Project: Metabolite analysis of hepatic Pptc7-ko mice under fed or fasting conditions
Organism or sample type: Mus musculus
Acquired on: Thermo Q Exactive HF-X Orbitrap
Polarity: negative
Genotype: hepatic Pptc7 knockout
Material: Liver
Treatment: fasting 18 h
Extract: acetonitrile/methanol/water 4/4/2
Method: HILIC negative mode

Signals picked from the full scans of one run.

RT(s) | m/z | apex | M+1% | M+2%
758 | 76.969 | 7.6e5 | - | -
758 | 95.979 | 7.5e5 | - | -
762 | 116.024 | 1.2e6 | 10 | -
764 | 68.013 | 6.5e5 | - | -
768 | 141.047 | 5.9e5 | - | -
769 | 74.024 | 1.1e6 | - | -
772 | 133.013 | 2.6e6 | 6 | -
772 | 391.954 | 1.0e6 | 16 | -
772 | 103.039 | 9.9e5 | - | -
772 | 469.931 | 6.0e5 | 27 | -
773 | 373.943 | 1.8e6 | 15 | -
773 | 313.977 | 1.3e6 | - | -
773 | 355.933 | 1.3e6 | 18 | 7
773 | 84.950 | 1.1e6 | - | -
773 | 303.013 | 1.0e6 | - | -
773 | 237.988 | 9.6e5 | - | -
773 | 281.031 | 9.0e5 | - | -
773 | 296.965 | 6.3e5 | - | -
773 | 451.921 | 6.2e5 | 23 | -
773 | 377.915 | 5.7e5 | 14 | -
775 | 95.979 | 9.1e5 | - | -
776 | 140.908 | 1.2e6 | - | -
776 | 124.006 | 1.3e6 | - | -
779 | 154.876 | 1.3e6 | - | -
779 | 155.036 | 5.6e5 | - | -
780 | 124.006 | 9.8e5 | - | -
783 | 154.027 | 1.5e6 | - | -
784 | 124.006 | 1.3e6 | - | -
784 | 116.024 | 1.2e6 | - | -
785 | 140.985 | 1.0e6 | - | -
788 | 124.006 | 9.3e5 | - | -
790 | 84.950 | 1.3e6 | - | -
790 | 103.039 | 1.0e6 | - | -
792 | 78.958 | 1.7e6 | - | -
792 | 252.924 | 1.4e6 | - | -
792 | 423.029 | 8.2e5 | 14 | -
792 | 116.927 | 8.2e5 | - | -
792 | 155.124 | 5.9e5 | - | -
793 | 84.950 | 1.2e6 | - | -
794 | 154.966 | 6.3e5 | - | -
797 | 140.011 | 5.5e5 | - | -
799 | 172.917 | 5.6e5 | - | -
799 | 155.128 | 5.5e5 | - | -
800 | 73.028 | 1.0e6 | - | -
805 | 234.914 | 7.3e5 | - | -
805 | 124.006 | 9.6e5 | - | -
807 | 76.969 | 9.4e5 | - | -
807 | 172.998 | 5.6e5 | - | -
808 | 247.049 | 8.6e5 | - | -
808 | 74.024 | 1.0e6 | - | -
808 | 230.022 | 6.9e5 | - | -
810 | 84.950 | 1.4e6 | - | -
810 | 140.985 | 9.7e5 | - | -
810 | 155.036 | 6.0e5 | - | -
811 | 120.037 | 1.0e6 | - | -
811 | 124.006 | 9.8e5 | - | -
812 | 76.969 | 8.8e5 | - | -
813 | 136.990 | 2.2e6 | - | -
813 | 112.051 | 6.9e5 | - | -
815 | 84.950 | 1.4e6 | - | -
817 | 172.915 | 5.8e5 | - | -
824 | 84.950 | 1.6e6 | - | -
824 | 154.967 | 5.7e5 | - | -
825 | 194.905 | 9.7e5 | - | -
826 | 95.979 | 1.1e6 | - | -
826 | 155.125 | 7.5e5 | - | -
828 | 155.036 | 6.4e5 | - | -
830 | 140.985 | 9.6e5 | - | -
830 | 172.916 | 5.6e5 | - | -
830 | 84.950 | 1.4e6 | - | -
831 | 154.967 | 6.0e5 | - | -
833 | 172.997 | 5.6e5 | - | -
833 | 192.042 | 1.2e6 | - | -
834 | 128.034 | 1.2e6 | - | -
834 | 140.985 | 1.1e6 | - | -
834 | 154.965 | 6.7e5 | - | -
835 | 156.990 | 4.2e6 | - | -
837 | 155.124 | 1.0e6 | - | -
837 | 173.103 | 9.2e5 | - | -
837 | 140.907 | 6.1e5 | - | -
837 | 136.935 | 5.6e5 | - | -
837 | 136.990 | 2.0e6 | - | -
838 | 84.950 | 1.6e6 | - | -
838 | 155.128 | 5.9e5 | - | -
842 | 172.998 | 6.1e5 | - | -
845 | 133.013 | 1.8e6 | - | -
845 | 84.950 | 1.5e6 | - | -
845 | 88.039 | 7.4e5 | - | -
845 | 155.124 | 8.9e5 | - | -
845 | 173.103 | 8.0e5 | - | -
846 | 172.915 | 5.8e5 | - | -
846 | 76.969 | 1.0e6 | - | -
854 | 140.985 | 1.1e6 | - | -
855 | 136.990 | 2.2e6 | 4 | -
855 | 82.953 | 4.7e6 | - | -
855 | 78.958 | 2.2e6 | - | -
855 | 336.898 | 2.2e6 | - | -
855 | 133.013 | 2.1e6 | - | -
855 | 116.927 | 7.2e5 | - | -
855 | 136.935 | 6.0e5 | - | -
